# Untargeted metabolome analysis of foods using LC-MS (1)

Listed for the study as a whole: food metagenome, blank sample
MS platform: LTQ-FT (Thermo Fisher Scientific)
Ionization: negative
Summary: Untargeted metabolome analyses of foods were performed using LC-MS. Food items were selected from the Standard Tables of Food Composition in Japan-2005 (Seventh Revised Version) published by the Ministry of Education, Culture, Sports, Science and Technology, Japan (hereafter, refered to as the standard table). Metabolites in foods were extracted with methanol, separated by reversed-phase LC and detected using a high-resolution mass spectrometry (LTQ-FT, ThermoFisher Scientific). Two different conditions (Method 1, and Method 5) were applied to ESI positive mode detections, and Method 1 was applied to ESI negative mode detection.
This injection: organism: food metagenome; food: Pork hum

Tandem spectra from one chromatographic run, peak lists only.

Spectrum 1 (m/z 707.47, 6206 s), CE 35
293.25,15
295.35,18
309.24,6
367.19,8
651.55,5
653.57,9
654.50,9
661.31,100
662.40,45
689.65,16

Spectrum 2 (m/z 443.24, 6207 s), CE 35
353.21,62
380.37,17
387.39,56
389.16,21
392.44,58
398.51,19
399.36,43
407.43,100
424.45,16
425.27,32

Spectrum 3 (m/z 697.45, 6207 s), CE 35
295.32,39
597.30,32
623.48,32
639.91,41
650.47,38
658.26,36
661.49,71
663.25,55
678.72,65
679.64,100

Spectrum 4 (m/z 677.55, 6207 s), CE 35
281.55,24
493.00,16
612.99,25
615.71,48
623.20,39
632.74,19
633.73,16
641.09,70
641.96,22
659.51,100

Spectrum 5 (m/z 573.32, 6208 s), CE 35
519.46,100

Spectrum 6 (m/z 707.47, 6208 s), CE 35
293.22,20
294.17,9
295.26,15
309.21,7
654.36,10
661.36,100
662.42,59
663.38,7
689.71,18
690.65,7

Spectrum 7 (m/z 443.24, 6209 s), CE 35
277.32,16
337.36,17
353.37,25
355.40,18
387.45,44
391.38,20
392.45,56
393.41,21
407.38,100
425.16,36

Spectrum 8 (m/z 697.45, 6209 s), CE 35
443.38,25
598.35,30
624.66,24
635.07,44
655.90,32
661.40,53
663.42,100
680.71,23
681.55,49
683.45,33

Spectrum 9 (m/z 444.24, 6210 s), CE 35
387.32,73
388.30,60
389.42,32
393.32,22
399.44,51
400.44,20
407.45,100
408.28,18
425.39,26
426.37,25

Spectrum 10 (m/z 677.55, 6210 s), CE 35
293.26,30
435.19,22
492.65,24
515.88,27
615.73,32
619.40,64
631.56,25
633.45,40
641.44,100
659.77,74

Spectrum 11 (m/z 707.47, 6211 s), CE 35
279.37,26
293.36,23
295.32,50
311.32,19
387.43,74
653.41,12
655.54,41
662.51,100
663.48,58
673.27,20

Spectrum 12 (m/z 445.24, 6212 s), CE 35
255.31,55
388.52,100
390.43,39
392.21,42
400.45,36
401.45,49
407.38,96
408.52,60
426.60,40
427.50,54

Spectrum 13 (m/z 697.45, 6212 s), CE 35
434.20,22
445.24,38
447.13,30
638.34,24
639.53,50
643.64,29
653.27,35
662.68,55
663.71,100
680.63,40

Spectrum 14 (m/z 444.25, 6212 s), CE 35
277.18,23
353.20,27
387.31,100
388.46,20
389.41,42
399.42,93
400.31,76
407.51,89
408.43,56
425.37,81

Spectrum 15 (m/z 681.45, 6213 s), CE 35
417.27,20
428.44,17
593.42,26
607.45,58
619.72,18
627.48,18
637.30,28
645.36,100
662.82,22
663.72,55

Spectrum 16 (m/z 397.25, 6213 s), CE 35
209.14,10
281.06,9
313.34,11
325.40,81
335.43,9
339.24,16
343.41,100
351.38,28
353.30,23
379.24,31

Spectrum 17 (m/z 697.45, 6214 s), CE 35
443.15,81
446.47,52
619.61,93
641.48,40
645.24,45
655.75,100
663.05,94
663.83,69
681.42,42
683.75,44

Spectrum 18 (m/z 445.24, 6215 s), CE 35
219.92,18
255.36,26
339.20,15
381.15,16
400.38,37
401.44,100
408.41,25
409.46,15
426.80,15
427.47,29

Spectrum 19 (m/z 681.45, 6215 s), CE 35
605.64,21
607.51,33
621.66,18
623.52,60
635.15,33
637.03,26
645.25,100
653.74,25
662.72,25
663.67,48

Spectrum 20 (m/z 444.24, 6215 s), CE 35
353.41,34
356.34,22
387.42,100
388.31,67
389.20,31
393.36,33
399.47,49
400.40,27
407.37,57
425.43,97

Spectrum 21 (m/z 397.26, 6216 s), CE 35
225.27,12
283.41,9
323.57,11
325.32,100
333.37,9
337.48,8
343.41,77
351.56,33
353.38,19
379.39,37

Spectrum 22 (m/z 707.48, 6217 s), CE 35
293.25,16
295.28,10
309.31,11
311.31,6
627.49,5
652.51,7
653.48,30
661.27,100
671.62,13
689.64,13

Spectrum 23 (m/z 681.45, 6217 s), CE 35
581.10,45
606.65,39
607.56,85
620.63,34
627.45,76
637.40,43
644.88,55
645.57,71
662.73,57
663.69,100

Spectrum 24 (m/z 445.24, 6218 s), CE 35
207.07,34
255.34,45
335.35,65
373.54,35
383.43,43
387.85,42
400.94,39
401.58,100
409.62,39
427.27,97

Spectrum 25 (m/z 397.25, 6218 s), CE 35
223.26,10
281.33,29
313.28,19
325.40,92
335.59,11
343.36,100
351.37,29
353.36,12
360.88,10
379.34,50

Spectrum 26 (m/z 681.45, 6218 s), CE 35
331.29,49
399.39,56
542.53,51
546.23,46
549.60,59
551.47,39
589.56,36
607.36,100
637.97,67
663.60,99

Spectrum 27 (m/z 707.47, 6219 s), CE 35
293.24,14
295.22,16
309.40,12
311.27,7
653.20,27
660.75,15
661.38,100
662.65,7
689.07,12
689.74,10

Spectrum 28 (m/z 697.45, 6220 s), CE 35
279.49,39
288.50,83
345.28,47
569.32,34
630.61,47
652.34,38
659.53,45
661.62,53
679.69,100
680.39,32

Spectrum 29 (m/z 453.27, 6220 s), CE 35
407.34,100
435.19,5

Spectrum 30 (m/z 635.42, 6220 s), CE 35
463.70,5
526.70,5
577.63,10
581.35,10
591.67,16
597.46,100
599.41,69
600.79,5
616.83,7
617.65,16

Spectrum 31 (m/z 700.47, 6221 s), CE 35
293.41,6
447.29,38
448.67,5
640.50,11
644.43,8
663.68,11
664.39,7
681.56,6
683.67,75
685.56,100

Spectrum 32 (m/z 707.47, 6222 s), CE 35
293.28,9
295.32,5
309.29,6
644.92,5
653.41,27
661.32,100
663.14,5
671.30,8
688.57,6
689.55,7

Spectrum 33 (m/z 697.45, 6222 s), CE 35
281.41,89
324.16,37
341.50,39
624.61,44
643.80,56
651.40,44
661.56,100
662.51,49
679.47,78
683.52,86

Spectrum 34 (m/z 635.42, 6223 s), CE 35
561.85,7
573.91,9
574.73,7
577.19,19
579.56,8
591.24,13
597.32,100
598.16,19
599.41,81
617.40,21

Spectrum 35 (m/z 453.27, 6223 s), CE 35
407.32,100
435.12,5

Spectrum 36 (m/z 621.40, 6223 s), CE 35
255.31,28
325.42,27
553.48,39
559.60,80
567.39,35
574.50,100
577.39,44
585.69,34
602.67,69
603.47,71

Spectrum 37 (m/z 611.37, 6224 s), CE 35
295.32,25
297.43,21
315.40,34
329.47,19
507.72,46
557.34,18
567.61,29
575.29,25
592.62,36
593.62,100

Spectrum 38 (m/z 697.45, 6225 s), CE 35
380.47,40
415.10,37
447.33,49
535.31,47
604.27,39
654.51,87
661.69,46
662.36,48
679.49,100
680.60,38

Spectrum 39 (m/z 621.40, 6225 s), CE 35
343.38,34
383.07,27
567.33,100
574.43,55
575.68,89
577.33,75
578.00,50
585.63,27
602.61,94
603.52,87

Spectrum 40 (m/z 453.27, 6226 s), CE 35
407.31,100
435.12,6

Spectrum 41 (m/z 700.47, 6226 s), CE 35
310.37,7
447.31,85
461.39,11
556.64,6
644.33,10
663.61,15
664.99,10
681.34,6
683.55,100
685.62,81

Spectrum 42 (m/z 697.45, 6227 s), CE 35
281.04,100
541.52,35
559.72,25
605.56,43
623.38,66
636.44,28
659.39,56
661.46,56
678.58,61
679.76,44

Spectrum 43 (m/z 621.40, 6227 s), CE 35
179.15,44
225.04,36
553.26,54
559.73,46
563.53,40
567.42,67
575.41,43
585.26,91
602.74,86
603.70,100

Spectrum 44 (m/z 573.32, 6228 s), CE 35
519.46,100

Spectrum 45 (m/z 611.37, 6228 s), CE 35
269.24,52
311.30,30
315.23,53
553.17,22
555.53,31
567.46,51
575.01,48
576.02,20
592.59,92
593.63,100

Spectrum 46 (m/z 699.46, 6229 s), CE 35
446.60,11
447.31,56
447.95,6
463.39,8
663.35,24
664.66,10
681.95,8
683.76,100
684.85,18
685.69,68

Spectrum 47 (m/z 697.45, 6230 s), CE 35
279.43,47
415.58,43
453.67,58
475.56,36
623.57,74
636.06,79
653.27,84
661.60,100
678.82,69
679.61,39

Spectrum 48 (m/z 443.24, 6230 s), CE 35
277.26,23
292.93,22
337.17,20
339.33,31
353.34,55
387.41,100
389.33,53
399.54,44
407.44,70
425.28,57

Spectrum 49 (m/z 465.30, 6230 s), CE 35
211.00,11
390.81,4
403.49,7
420.63,4
421.36,27
446.35,17
447.43,100
448.44,52
449.51,40
450.35,14

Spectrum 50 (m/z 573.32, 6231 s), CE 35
519.49,100

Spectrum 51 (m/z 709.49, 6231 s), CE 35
279.23,43
293.27,27
295.35,32
311.33,20
387.45,100
589.45,16
653.37,22
655.50,23
662.26,46
663.27,96

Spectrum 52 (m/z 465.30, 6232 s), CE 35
211.06,5
403.73,5
420.68,8
421.47,18
431.35,5
446.57,21
447.37,100
448.44,50
449.36,43
450.36,16

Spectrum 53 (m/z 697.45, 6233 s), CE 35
309.31,32
387.43,49
463.40,35
540.36,44
605.35,36
623.49,55
636.70,36
658.95,87
661.35,100
679.54,51

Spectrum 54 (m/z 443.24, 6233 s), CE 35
353.23,49
355.27,20
368.43,19
381.44,15
385.50,15
387.38,100
389.39,19
399.66,18
407.38,49
424.73,25

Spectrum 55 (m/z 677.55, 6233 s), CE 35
297.46,13
559.23,20
615.79,20
619.34,16
631.62,32
633.59,28
641.38,69
649.83,16
657.97,39
659.61,100

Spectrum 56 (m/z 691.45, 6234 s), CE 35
293.27,45
295.29,85
571.63,22
622.39,25
633.72,27
644.67,100
645.56,49
655.50,20
672.63,29
673.75,37

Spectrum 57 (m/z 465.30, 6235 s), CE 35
210.87,6
419.31,7
421.51,6
429.36,5
431.45,5
446.32,19
447.41,100
448.45,53
449.30,32
450.43,7

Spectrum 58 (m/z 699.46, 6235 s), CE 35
285.34,16
338.97,17
387.31,14
388.35,20
443.73,16
611.91,22
655.45,23
662.55,38
663.59,100
683.74,48

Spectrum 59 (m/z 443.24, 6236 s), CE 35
277.36,13
353.21,32
368.64,27
380.36,10
387.38,100
389.40,38
399.52,33
407.33,28
424.61,21
425.42,19

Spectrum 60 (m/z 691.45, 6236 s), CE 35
275.39,18
295.37,89
368.99,24
539.89,19
644.64,100
645.85,36
654.44,27
655.30,46
672.73,37
673.51,21

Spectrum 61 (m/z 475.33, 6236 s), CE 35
283.35,25
329.27,18
361.55,24
407.45,20
413.35,32
429.74,21
431.20,97
457.51,100
459.36,36
460.45,18

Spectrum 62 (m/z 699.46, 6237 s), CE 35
419.79,12
556.29,10
579.22,15
618.76,11
643.89,20
653.72,18
661.20,11
663.23,100
683.60,14
684.67,37

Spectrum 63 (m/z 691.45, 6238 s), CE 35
293.41,12
295.25,69
571.58,11
629.88,12
633.64,13
644.65,100
647.43,15
655.65,19
672.69,48
673.70,15

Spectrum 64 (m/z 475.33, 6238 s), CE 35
221.17,18
283.38,56
361.32,17
407.40,35
411.48,16
413.45,26
431.46,36
457.42,100
458.33,28
459.44,47

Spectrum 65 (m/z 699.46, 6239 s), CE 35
255.31,100
325.18,19
343.21,53
447.47,61
581.50,56
655.04,59
683.65,77
684.67,45
685.66,48
686.68,22

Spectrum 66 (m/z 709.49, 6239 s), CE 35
279.22,32
295.42,33
311.34,13
387.42,100
589.29,10
653.08,7
655.43,19
662.68,45
663.45,22
691.53,7

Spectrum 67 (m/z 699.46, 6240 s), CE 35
386.12,45
445.26,28
627.34,25
653.31,24
662.90,33
663.51,100
680.46,49
681.45,44
683.83,48
684.70,37

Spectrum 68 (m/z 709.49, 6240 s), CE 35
279.30,46
295.31,39
311.33,14
387.38,100
589.61,10
653.38,14
655.46,27
662.32,24
663.35,47
690.81,20

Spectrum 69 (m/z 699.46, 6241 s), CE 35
255.24,94
325.21,34
343.32,54
447.42,73
581.57,47
655.18,64
683.62,100
684.58,29
685.61,51
686.77,38

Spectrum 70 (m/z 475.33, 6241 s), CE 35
283.32,32
361.43,12
403.55,12
407.39,15
413.47,17
431.22,36
447.16,20
457.28,100
459.35,45
460.35,12

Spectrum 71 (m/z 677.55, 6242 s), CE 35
246.83,11
441.57,13
579.63,21
615.81,39
617.47,32
619.58,16
631.35,15
633.38,24
641.26,17
659.66,100

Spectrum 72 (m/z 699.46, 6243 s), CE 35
255.25,100
325.25,17
343.29,53
447.33,71
581.54,59
655.17,62
683.64,69
684.80,23
685.67,60
686.52,20

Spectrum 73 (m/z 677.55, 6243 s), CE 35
293.27,28
593.50,42
609.23,51
615.81,45
617.42,42
619.36,28
633.00,18
633.61,28
641.32,30
659.53,100

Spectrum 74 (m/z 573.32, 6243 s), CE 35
519.45,100

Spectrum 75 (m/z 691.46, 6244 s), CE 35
295.37,78
325.26,31
617.69,36
631.53,44
637.51,31
645.73,64
655.46,58
656.34,50
673.75,72
674.72,100

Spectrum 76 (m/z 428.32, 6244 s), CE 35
147.00,18
164.10,100
280.35,14
281.36,5
292.38,20
368.53,4
383.35,11
384.38,12
411.19,3

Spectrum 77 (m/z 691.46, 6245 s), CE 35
343.60,49
619.57,49
634.61,66
637.74,69
639.47,51
647.05,74
648.99,100
649.87,43
657.06,83
675.79,59

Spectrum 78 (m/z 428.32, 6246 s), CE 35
146.99,23
164.04,100
280.37,14
281.35,3
292.31,17
383.43,4
384.43,17
409.53,4

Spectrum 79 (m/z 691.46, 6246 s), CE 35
255.27,42
393.43,39
629.94,100
631.34,44
643.90,30
645.60,74
646.89,60
655.51,39
673.50,40
674.73,45

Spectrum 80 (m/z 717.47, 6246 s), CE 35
281.10,48
340.56,33
659.43,38
670.82,91
673.76,94
683.78,30
698.76,78
699.68,100
700.62,87
701.95,47

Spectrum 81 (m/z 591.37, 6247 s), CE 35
277.28,26
293.16,28
295.40,100
313.33,48
530.54,26
537.14,67
554.72,42
555.42,27
572.50,46
573.56,82

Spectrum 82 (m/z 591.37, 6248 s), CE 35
295.22,100
523.48,21
530.26,44
531.40,27
537.43,93
552.42,18
554.47,23
555.43,40
572.57,24
573.63,50

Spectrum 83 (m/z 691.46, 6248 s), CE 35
582.05,46
585.64,61
591.50,79
629.84,41
630.65,91
633.52,50
647.83,58
655.83,100
661.68,39
673.45,85

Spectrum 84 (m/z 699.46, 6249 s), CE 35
371.46,6
447.40,57
615.54,8
646.27,7
663.50,19
664.46,8
683.05,20
683.67,100
684.89,6
685.67,60

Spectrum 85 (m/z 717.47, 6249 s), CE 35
281.51,65
642.85,56
662.75,41
671.17,92
673.25,92
679.19,93
681.09,57
698.62,50
699.59,64
700.78,100

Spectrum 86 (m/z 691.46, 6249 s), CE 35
297.59,73
385.44,40
538.55,36
583.50,36
630.63,36
631.86,38
635.71,33
649.59,100
674.02,42
675.58,95

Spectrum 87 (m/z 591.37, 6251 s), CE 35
277.34,20
295.25,100
311.39,11
313.38,31
530.64,46
537.24,83
547.68,18
555.39,39
572.61,47
573.57,38

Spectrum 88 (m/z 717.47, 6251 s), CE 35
462.53,75
464.41,52
662.77,79
670.82,81
673.42,68
681.56,91
698.66,100
699.49,49
700.57,78
701.47,52

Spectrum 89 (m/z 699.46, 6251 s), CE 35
447.37,57
599.51,8
663.58,13
664.49,12
681.74,8
682.86,11
683.77,100
685.03,9
685.72,69
699.68,16

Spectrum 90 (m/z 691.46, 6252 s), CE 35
544.33,22
563.39,23
589.84,29
619.50,34
631.82,31
649.73,35
655.41,29
657.50,40
666.44,47
675.49,100

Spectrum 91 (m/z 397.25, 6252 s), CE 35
323.36,10
325.32,9
339.25,4
343.35,15
351.41,100
379.05,6

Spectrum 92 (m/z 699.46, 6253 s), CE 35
447.44,46
588.43,5
591.21,8
661.89,10
663.28,9
681.74,7
683.75,100
684.82,6
685.68,49
699.85,7

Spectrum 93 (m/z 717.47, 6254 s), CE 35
281.42,19
356.76,21
657.94,43
671.93,43
674.17,44
680.33,20
682.33,59
697.16,24
699.61,78
700.45,100

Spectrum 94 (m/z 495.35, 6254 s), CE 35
431.06,34
433.58,27
437.29,28
451.46,27
457.09,42
459.40,31
476.54,20
477.37,100
478.42,40
479.31,30

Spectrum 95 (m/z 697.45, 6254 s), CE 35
293.38,31
339.20,32
440.85,41
565.72,46
643.34,38
651.29,40
652.05,41
661.34,78
678.33,32
679.26,100

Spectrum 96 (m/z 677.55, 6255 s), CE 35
279.31,28
569.22,15
597.48,24
615.92,72
623.66,23
632.39,36
633.82,21
634.69,18
659.74,94
660.76,100

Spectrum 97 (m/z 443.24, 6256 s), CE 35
179.10,24
335.45,31
337.37,33
353.35,74
387.27,81
392.38,24
399.54,62
406.03,37
407.36,100
425.41,66

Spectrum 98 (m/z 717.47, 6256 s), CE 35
324.93,42
504.38,44
659.21,52
660.71,49
680.61,56
681.49,59
682.44,44
699.59,100
700.74,53
701.64,41

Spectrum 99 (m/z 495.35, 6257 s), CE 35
421.44,16
433.49,15
437.33,39
457.40,23
459.37,40
476.45,36
477.45,100
478.48,36
479.31,32
480.20,24

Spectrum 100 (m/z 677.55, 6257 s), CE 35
563.61,38
593.56,54
595.58,37
615.79,76
616.59,90
620.13,41
633.98,91
642.62,86
660.79,100
661.62,45

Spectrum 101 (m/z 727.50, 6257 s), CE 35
281.33,100
325.27,34
343.27,47
399.22,14
607.42,17
680.56,19
681.21,92
690.57,9
691.50,27
709.48,24

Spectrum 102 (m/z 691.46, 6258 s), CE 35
255.25,68
325.35,32
633.72,51
637.25,37
644.79,100
645.84,71
653.65,53
655.42,85
672.39,36
674.01,34

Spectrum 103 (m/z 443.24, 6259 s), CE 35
335.41,72
353.45,100
381.41,52
387.30,100
388.49,71
393.16,57
399.45,98
407.08,54
424.61,52
425.44,44

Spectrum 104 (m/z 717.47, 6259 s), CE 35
278.89,38
325.45,23
415.43,21
493.66,33
519.59,29
646.94,43
660.65,53
699.27,84
699.97,49
700.92,100

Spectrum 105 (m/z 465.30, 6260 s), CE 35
211.15,9
405.23,11
419.51,16
421.30,34
429.34,21
446.61,25
447.36,100
448.41,72
449.43,54
450.48,15

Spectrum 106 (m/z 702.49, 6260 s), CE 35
255.26,100
325.22,21
343.32,44
447.38,40
581.52,21
655.17,46
683.61,37
684.68,48
685.66,40
686.70,28

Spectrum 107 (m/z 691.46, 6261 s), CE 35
255.58,68
293.22,39
629.65,66
633.31,57
644.73,100
645.84,69
653.21,41
654.72,55
672.71,70
673.64,50

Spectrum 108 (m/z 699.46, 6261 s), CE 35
405.33,14
436.97,13
475.24,13
489.69,11
525.67,12
635.75,12
643.60,11
644.63,9
655.82,18
663.57,100

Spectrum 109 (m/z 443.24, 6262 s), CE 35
335.25,38
353.37,67
380.25,18
385.55,35
387.39,100
388.56,21
399.25,26
406.40,32
407.39,93
424.40,38

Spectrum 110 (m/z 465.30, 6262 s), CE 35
369.72,9
403.24,10
419.43,9
420.30,9
421.32,25
446.48,16
447.43,100
448.59,45
449.46,44
450.53,29

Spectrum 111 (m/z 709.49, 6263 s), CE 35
279.36,38
295.31,45
311.34,10
327.35,10
387.39,100
589.43,14
653.32,13
655.39,22
663.26,45
691.15,31

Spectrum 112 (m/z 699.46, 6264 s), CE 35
279.30,11
387.46,12
445.21,11
638.88,12
653.37,21
662.45,15
663.51,100
666.10,18
680.68,13
684.89,15

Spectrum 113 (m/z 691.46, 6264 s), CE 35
617.63,34
633.69,38
644.00,48
644.71,92
645.78,84
647.21,100
653.86,35
655.58,51
672.51,61
673.49,86

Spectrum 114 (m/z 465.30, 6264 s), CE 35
385.67,13
405.50,5
419.42,22
420.67,6
421.57,16
446.80,47
447.53,100
448.39,50
449.40,31
450.45,15

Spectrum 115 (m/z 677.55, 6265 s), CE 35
307.25,32
612.90,23
615.68,63
619.38,25
623.50,34
633.12,41
633.73,19
641.25,62
658.81,53
659.58,100

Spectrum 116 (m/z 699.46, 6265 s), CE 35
255.39,100
343.31,33
447.44,54
581.54,44
655.07,62
664.66,22
683.66,91
684.59,45
685.65,73
686.66,31

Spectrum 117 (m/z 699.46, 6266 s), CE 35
445.55,19
610.61,18
640.96,24
641.64,19
659.76,21
661.44,21
663.56,100
680.66,30
681.55,28
683.90,28

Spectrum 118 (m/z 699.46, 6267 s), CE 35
255.35,100
325.31,24
343.32,31
447.33,67
581.56,20
655.18,55
683.59,77
684.70,25
685.63,55
686.73,33
